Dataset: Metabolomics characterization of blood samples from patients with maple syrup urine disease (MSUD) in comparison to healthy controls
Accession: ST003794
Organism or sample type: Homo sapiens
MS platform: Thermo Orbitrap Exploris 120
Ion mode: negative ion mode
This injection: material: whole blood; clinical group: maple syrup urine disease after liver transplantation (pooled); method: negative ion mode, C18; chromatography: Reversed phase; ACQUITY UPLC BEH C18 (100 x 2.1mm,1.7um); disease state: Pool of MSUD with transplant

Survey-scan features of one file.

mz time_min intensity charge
805.520 3.36 6.9e4 -
691.503 3.36 5.6e4 -
795.537 3.36 5.3e4 -
187.061 3.36 5.1e4 -
756.519 3.36 2.6e5 1
852.612 3.36 4.6e5 1
833.574 3.36 3.0e5 -
705.519 3.36 2.8e5 1
832.607 3.36 2.2e5 -
157.087 3.36 6.1e4 -
731.535 3.37 3.1e5 1
783.538 3.37 2.9e5 -
817.644 3.37 8.1e4 -
468.741 3.37 7.1e4 -
752.524 3.37 2.2e5 1
734.594 3.37 1.1e5 -
341.109 3.37 6.9e4 -
578.487 3.37 6.7e4 -
656.511 3.37 6.3e4 -
682.527 3.37 5.8e4 -
699.478 3.37 5.4e4 -
737.569 3.37 5.0e4 -
900.596 3.37 5.0e4 -
84.732 3.38 2.9e5 -
758.535 3.38 2.8e5 -
749.571 3.38 2.5e5 1
701.513 3.38 2.1e5 1
878.591 3.38 1.0e5 -
859.558 3.38 9.5e4 -
83.063 3.38 8.6e4 -
828.537 3.38 6.8e4 -
697.544 3.38 6.7e4 -
288.994 3.38 6.2e4 -
201.957 3.38 5.7e4 -
127.001 3.38 7.1e5 -
687.542 3.38 1.9e5 -
777.591 3.38 7.0e4 -
734.526 3.38 6.4e4 -
508.350 3.39 5.2e4 -
211.134 3.39 6.7e4 -
